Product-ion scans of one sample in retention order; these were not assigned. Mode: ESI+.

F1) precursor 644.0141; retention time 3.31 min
115.0563  55, 147.0798  57, 185.0941  57, 192.0780  64, 212.0988  55, 242.1971  66, 248.9122  66, 275.1440  64,
279.1306  51, 289.9112  62, 300.1904  90, 368.1790  68, 373.1637  53, 377.8901  51, 379.0446  59, 394.1725  57,
411.0876  62, 429.8494  62, 442.0973  66, 468.2075  75, 485.4151  53, 502.8077  73, 513.2963  53, 530.1496  90,
549.4306  66, 552.0787  64, 560.6199  75, 562.9872  55, 570.4966  62, 582.6757  62, 599.1129  53, 626.9816  75,
641.0054  117, 641.5399  70, 642.1293  53, 644.0076  999

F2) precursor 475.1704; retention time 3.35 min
225.1035  45, 240.1262  60, 254.1271  45, 255.1200  43, 271.1488  107, 299.1389  999, 300.1442  115, 475.1698  527

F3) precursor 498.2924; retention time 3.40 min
84.0428  106, 100.0749  48, 101.0713  101, 104.0565  72, 129.0671  118, 142.1273  79, 160.1332  200, 167.1160  55,
173.0949  72, 183.1157  260, 184.1152  95, 197.0133  72, 197.1300  90, 211.1131  118, 220.1118  58, 270.1875  132,
288.1872  191, 289.1994  136, 311.1632  108, 339.1673  999, 340.1638  132, 353.0738  60, 353.1797  53, 368.0214  55,
404.2606  58, 410.7423  58, 412.6689  53, 417.0010  55, 438.3611  60, 439.7915  58, 445.2006  51, 447.1545  88,
452.2466  157, 454.1248  51, 480.3259  60, 489.2619  55

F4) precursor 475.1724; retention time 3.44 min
299.1393  999, 300.1397  248, 475.1725  513

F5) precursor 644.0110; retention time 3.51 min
136.9237  82, 159.0985  89, 171.0355  106, 182.0931  82, 211.1475  82, 253.9887  178, 300.0099  113, 329.1702  147,
335.1793  82, 353.0891  175, 354.8620  103, 398.0694  86, 431.8909  110, 432.2028  110, 443.0443  103, 465.2177  185,
479.1117  92, 488.0807  120, 501.5201  89, 503.2290  86, 518.8758  82, 523.5555  82, 544.4963  82, 544.7671  99,
544.8065  103, 558.2225  86, 559.1737  103, 581.9478  89, 587.2842  96, 604.7867  120, 624.1058  89, 627.2422  86,
633.3006  106, 642.0390  103, 642.3543  240, 644.0076  999

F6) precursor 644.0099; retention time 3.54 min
177.0522  95, 207.0674  148, 216.1915  148, 260.0282  92, 260.9877  95, 272.1364  92, 299.1381  92, 301.1020  105,
339.2136  135, 351.1996  89, 366.1824  99, 428.0797  89, 429.0594  99, 432.8720  112, 452.4895  128, 475.0218  105,
476.1790  105, 484.0548  115, 494.0109  99, 516.8817  108, 528.3151  108, 540.4567  108, 544.7012  102, 557.9668  99,
561.2031  125, 569.3986  95, 573.7338  99, 576.9088  89, 608.8672  92, 622.0276  89, 625.2761  99, 641.2681  135,
642.0445  92, 642.3539  164, 642.4044  89, 644.0084  999

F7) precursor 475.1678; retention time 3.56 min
193.0210  61, 211.1188  69, 212.1319  54, 239.0962  41, 239.1218  42, 240.1138  41, 266.2510  42, 271.1425  95,
297.0076  48, 298.1398  41, 299.1389  999, 300.1403  333, 322.7075  50, 353.9249  41, 394.9784  45, 430.2431  61,
442.5247  55, 444.7288  48, 472.2660  41

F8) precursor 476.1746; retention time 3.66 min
154.8783  42, 173.1290  46, 174.0801  42, 181.0891  51, 196.1170  41, 209.1068  45, 238.1085  54, 240.1240  82,
255.1276  42, 257.1194  42, 258.1094  45, 299.1396  999, 300.1429  345, 311.2486  43, 352.7597  42, 394.2072  46,
456.0314  46, 474.2994  45, 476.1723  78

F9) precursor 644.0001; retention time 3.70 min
181.0911  74, 184.1334  69, 199.1519  98, 226.1471  90, 231.1538  63, 252.9274  66, 256.1203  77, 265.1440  63,
270.9543  77, 294.1772  106, 306.1897  63, 317.1071  63, 325.9163  79, 351.2221  95, 354.8211  74, 359.0767  63,
445.0225  85, 474.3306  69, 486.2050  71, 486.2667  77, 502.2307  143, 520.2385  90, 554.9788  69, 555.0402  71,
561.7721  74, 579.7659  71, 580.6714  87, 583.2505  66, 593.7723  85, 596.1923  63, 615.2621  77, 618.7163  79,
636.2976  69, 640.9918  71, 641.1913  87, 644.0078  999

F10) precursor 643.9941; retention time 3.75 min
99.9878  842, 153.0957  627, 156.0117  490, 247.1437  705, 260.1202  529, 267.1709  588, 277.2560  607, 288.9253  529,
298.8636  490, 299.1328  999, 333.9891  607, 339.2393  510, 346.2487  607, 350.1546  510, 385.0605  529, 399.4231  490,
453.3027  607, 466.1597  666, 479.1882  744, 484.8092  607, 492.2494  823, 502.2323  549, 510.9941  549, 515.2947  529,
516.1678  784, 520.2408  588, 526.8192  549, 546.1683  510, 554.3557  510, 557.6027  646, 608.3256  510, 621.7954  744,
627.4699  744, 637.0276  744, 641.9250  646, 642.4271  529

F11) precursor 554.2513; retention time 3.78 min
117.0568  86, 134.1076  139, 142.0614  96, 151.9756  92, 159.1137  155, 172.9400  82, 180.0210  102, 248.0362  145,
273.9186  105, 292.9706  92, 314.2594  89, 320.8721  96, 337.0752  86, 375.1465  89, 407.0653  112, 411.1181  105,
421.3505  105, 442.1573  105, 463.8725  115, 481.3009  105, 482.0775  89, 500.1731  102, 500.2214  129, 515.9239  132,
517.0068  89, 525.6037  99, 526.6220  119, 527.9401  89, 534.0720  112, 536.2333  115, 538.2781  105, 541.7000  96,
548.2688  86, 552.1790  102, 552.2833  139, 554.2488  999

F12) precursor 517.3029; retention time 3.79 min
145.1050  82, 157.0990  50, 158.1026  69, 159.1142  64, 175.1171  50, 199.1501  82, 201.1584  58, 208.0644  53,
211.1456  55, 212.2708  58, 227.1828  112, 241.1991  50, 271.1185  63, 277.1889  53, 290.0829  59, 299.1069  51,
299.1445  88, 319.2426  100, 333.2393  50, 337.2503  271, 338.2528  95, 346.0717  53, 362.0528  50, 365.1701  50,
367.3331  51, 396.2261  74, 410.0391  53, 427.6522  64, 462.2679  999, 463.2751  177, 464.2582  84, 477.7316  64,
480.2760  320, 481.2656  58, 482.2844  84, 505.8258  58

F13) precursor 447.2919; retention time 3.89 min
86.0973  87, 129.1044  111, 164.0674  75, 168.1486  108, 180.9377  69, 186.0069  72, 190.0091  72, 213.0804  69,
231.9651  111, 261.9439  69, 263.2000  75, 271.1099  69, 287.1293  96, 287.1990  84, 291.1913  161, 292.8737  90,
320.9570  75, 335.0867  69, 341.8034  69, 341.9695  96, 380.9704  72, 382.2431  108, 390.4699  99, 397.1527  72,
397.2298  87, 398.4604  105, 399.9524  81, 406.9591  72, 411.8978  81, 414.1179  102, 419.1138  81, 423.1315  99,
426.0268  84, 437.0026  81, 445.2484  180, 447.2920  999

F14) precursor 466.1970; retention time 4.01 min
88.9925  66, 109.0723  78, 115.0775  91, 141.0957  78, 145.1034  91, 148.1247  73, 168.1375  71, 179.0778  76,
189.1708  71, 208.0694  78, 222.9382  89, 252.9461  71, 274.1372  68, 283.2379  83, 285.1385  83, 289.1534  89,
297.1255  164, 299.1378  106, 333.1386  81, 335.1357  94, 366.0836  76, 367.6790  71, 370.3608  91, 375.6987  71,
390.3940  86, 391.0853  71, 392.1308  94, 406.1769  83, 416.3228  68, 440.9321  78, 447.2480  109, 448.3296  68,
455.7730  71, 464.1530  68, 464.2828  152, 466.1945  999

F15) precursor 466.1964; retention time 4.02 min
96.0859  101, 113.9240  95, 148.1029  113, 158.9946  92, 161.1049  107, 214.1020  83, 225.1687  89, 233.9645  104,
236.1143  89, 285.1264  169, 286.1334  138, 299.1432  138, 302.1461  120, 304.2321  113, 304.3212  101, 317.1347  181,
325.1299  110, 334.1581  147, 389.1381  95, 390.8456  83, 392.1562  224, 395.1671  83, 397.3116  92, 402.0099  89,
406.2233  83, 407.1808  135, 408.0611  92, 421.4444  101, 429.1113  83, 435.0992  89, 439.8203  89, 458.3401  113,
462.5145  98, 464.1721  89, 464.2797  224, 466.2016  999

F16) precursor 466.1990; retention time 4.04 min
124.0376  75, 145.0582  65, 175.0007  70, 194.1648  77, 213.1680  75, 232.1197  65, 243.1205  75, 253.1248  72,
254.1157  70, 289.0538  68, 296.7444  98, 304.9884  65, 308.0549  77, 308.1375  70, 308.9213  68, 316.2177  70,
325.6712  70, 329.8085  77, 339.1595  84, 339.2622  86, 346.2184  70, 357.1333  77, 361.0435  91, 367.6560  121,
377.1505  79, 386.9200  72, 403.1430  72, 406.1770  249, 423.0396  88, 427.4514  72, 437.1036  86, 449.1254  70,
451.1649  82, 463.2815  100, 464.2770  158, 466.1960  999

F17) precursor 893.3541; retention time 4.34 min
181.0168  45, 212.1284  42, 239.9582  60, 240.1193  61, 241.1391  45, 245.1112  42, 271.1484  73, 274.0995  49,
286.9471  49, 299.1394  999, 300.1454  64, 351.1727  55, 399.9655  54, 414.7592  43, 431.1857  129, 442.0151  42,
458.2082  45, 475.1710  503, 475.2161  43, 476.1677  55, 476.1978  60, 514.0793  75, 520.2338  43, 529.6473  58,
563.2358  52, 583.2523  42, 585.2620  64, 627.0909  42, 693.3665  60, 715.3155  42, 716.3065  43, 727.7085  43,
746.1616  51, 761.2912  120, 761.3425  43, 801.8947  49

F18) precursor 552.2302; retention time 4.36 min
76.0351  53, 136.0695  55, 177.0563  48, 225.1405  58, 254.1578  51, 254.9912  88, 265.1482  43, 355.7498  46,
357.0794  69, 357.2672  60, 366.0851  53, 395.2249  248, 407.2646  55, 412.9217  56, 413.2350  332, 427.1808  71,
429.1249  48, 431.2503  263, 432.2570  83, 437.4783  50, 449.2586  96, 477.5843  60, 493.1965  150, 494.1965  101,
495.1946  61, 511.2095  360, 512.2068  116, 528.6982  61, 529.2121  999, 530.2026  157, 531.1522  45, 531.2029  51,
531.2288  71, 544.8085  46, 550.2557  53, 552.2358  112

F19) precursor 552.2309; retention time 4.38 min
93.0703  86, 141.8497  77, 163.1472  136, 175.1452  82, 189.1278  138, 189.1665  77, 191.0578  70, 197.1264  70,
201.1634  143, 251.0958  106, 284.1285  82, 286.9038  102, 321.1447  95, 359.1536  97, 395.2311  317, 397.2673  75,
405.8766  68, 413.2373  482, 414.0626  72, 414.2442  340, 431.2100  95, 431.2489  181, 432.2479  68, 436.2392  68,
437.5270  93, 449.2573  136, 462.6898  70, 464.2069  75, 491.2855  84, 493.1930  299, 494.1978  143, 511.2037  424,
527.8033  88, 529.1689  143, 529.2159  999, 530.2191  331

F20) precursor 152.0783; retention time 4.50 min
86.9906  122, 103.0069  142, 110.0089  101, 116.0018  177, 118.0564  132, 122.0519  112, 123.0795  81, 123.9963  147,
126.0546  137, 129.0639  624, 130.1540  117, 138.0656  999, 141.0717  122, 149.8432  101, 150.0774  147

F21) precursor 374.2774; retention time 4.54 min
145.1015  54, 159.1163  44, 185.1330  40, 199.1473  44, 213.1640  66, 227.1793  42, 239.1793  76, 245.1537  72,
254.2028  51, 337.2529  50, 355.2633  999, 356.2667  281, 374.2785  107

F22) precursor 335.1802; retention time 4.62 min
91.0536  493, 93.0697  400, 120.0861  266, 121.0831  280, 124.0384  373, 145.0461  293, 187.9515  293, 190.0855  373,
192.8824  226, 213.9756  999, 215.9583  333, 253.1919  280, 258.1534  333, 261.9861  639, 262.9801  293, 279.2316  266,
295.0401  240, 313.8947  373, 316.6610  373, 325.6575  293, 326.1799  440, 327.1340  280, 331.2186  493, 333.1707  413,
335.1758  373

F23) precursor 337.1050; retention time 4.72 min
86.9904  59, 107.0803  56, 125.9597  54, 144.0968  61, 163.1015  67, 232.9362  72, 238.9548  38, 251.0094  79,
259.0647  36, 263.1974  65, 278.1371  54, 290.0787  40, 307.0916  36, 312.9116  45, 316.9928  38, 331.2022  54,
337.1049  999

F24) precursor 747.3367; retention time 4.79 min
135.1197  86, 163.0712  74, 189.0913  84, 204.0842  54, 207.1632  58, 209.1301  70, 255.1504  64, 256.1718  64,
257.1312  84, 271.1443  58, 272.1472  88, 281.1318  58, 299.1384  999, 299.1839  58, 300.1221  76, 300.1501  70,
301.1506  56, 309.0798  58, 352.0643  58, 384.3431  64, 448.8906  56, 461.1942  658, 462.1993  124, 480.0151  60,
513.5141  58, 567.7372  104, 585.2684  130, 591.1429  80, 623.0514  56, 645.0046  58, 675.4167  60, 704.5064  60,
705.0930  68, 716.9570  58, 731.8431  56, 747.3405  70

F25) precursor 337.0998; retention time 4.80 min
85.0259  107, 95.0864  34, 109.0993  51, 119.0871  62, 151.0089  47, 162.1117  49, 175.1147  56, 185.1541  71,
206.9722  64, 270.8883  43, 281.9283  47, 304.8962  51, 307.6646  58, 313.0664  34, 316.2430  62, 324.9864  75,
327.7102  62, 328.1716  94, 335.2851  75, 337.1047  999

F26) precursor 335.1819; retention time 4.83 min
85.0273  611, 116.0042  555, 134.0574  444, 134.9855  777, 144.0500  638, 208.9959  999, 213.1582  583, 219.0127  527,
219.1003  527, 220.9248  444, 231.0667  500, 231.0957  555, 239.7920  583, 243.1420  777, 250.0377  611, 252.7636  638,
274.9681  860, 287.9964  527, 292.9779  694, 295.1337  583, 311.1926  472, 313.2096  500, 317.1149  555, 331.2049  583,
332.2186  555, 335.1794  638

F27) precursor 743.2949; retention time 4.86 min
142.9375  86, 158.9936  146, 225.0991  95, 227.1155  217, 237.1085  89, 239.1117  80, 241.1340  333, 254.1458  80,
264.1078  83, 271.1218  101, 281.1267  104, 282.1336  113, 284.1149  83, 287.1326  83, 299.1062  158, 299.1395  619,
300.1433  399, 309.1924  83, 309.2619  101, 344.9815  80, 415.1528  95, 446.1758  89, 456.0160  92, 457.1603  999,
458.1624  238, 459.1709  217, 461.1910  122, 530.3010  86, 549.9667  83, 554.6768  86, 561.8757  83, 666.0511  80,
715.1788  89, 727.2397  113, 741.3088  175, 743.3018  651

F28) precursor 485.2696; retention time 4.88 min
89.0548  82, 117.0780  79, 118.0628  67, 139.0727  67, 162.0076  82, 162.1123  999, 163.0972  73, 163.1192  67,
182.0989  96, 227.1162  76, 240.0948  70, 272.0722  82, 296.1894  73, 299.1444  266, 301.8479  73, 320.1191  105,
324.1669  73, 343.6618  91, 371.3199  67, 387.7127  82, 405.1363  76, 422.7025  70, 423.6857  102, 424.1836  73,
428.0677  70, 428.1191  114, 442.9668  67, 444.1054  96, 450.4363  99, 454.1400  73, 460.5238  99, 461.5432  79,
464.7579  79, 476.7068  85, 482.2629  82, 485.2681  356

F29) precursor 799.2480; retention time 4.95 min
151.0904  65, 163.1766  85, 185.0759  147, 250.1080  71, 251.0752  67, 314.1154  89, 319.0780  62, 329.1203  62,
330.1184  94, 337.0894  187, 355.0954  526, 355.7920  69, 356.0995  279, 356.7543  65, 358.9586  67, 361.1021  82,
373.1103  100, 445.3762  71, 564.2233  82, 616.9724  69, 623.2214  170, 641.2216  999, 642.2334  490, 643.2219  127,
651.8438  87, 677.7434  67, 679.9603  69, 683.2358  69, 684.2493  98, 703.3933  62, 722.6423  65, 724.8396  67,
735.1786  69, 752.9996  67, 754.4133  74, 799.2379  94

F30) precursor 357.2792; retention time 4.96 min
85.0269  72, 86.0968  75, 107.0702  72, 111.1125  87, 119.0891  93, 120.0890  75, 135.1133  132, 143.0005  81,
145.1049  96, 149.1334  105, 151.1014  84, 157.1046  69, 163.1510  138, 173.1285  114, 175.1495  90, 177.1269  96,
181.1242  176, 201.1650  90, 203.1340  84, 226.2211  147, 229.1659  75, 243.1594  102, 273.8478  72, 275.2020  75,
290.9355  81, 294.7082  81, 311.8965  93, 315.1845  90, 328.1688  78, 334.1611  108, 336.0360  93, 340.2444  150,
349.4219  117, 355.2653  90, 355.7206  84, 357.2750  999

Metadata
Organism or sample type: Homo sapiens
Instrument: impact
Time: day 6
Clinical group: healthy
Method: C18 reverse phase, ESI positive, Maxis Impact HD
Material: feces
Extract: ethanol-water (9:1)
Title: Malawi Legume Study
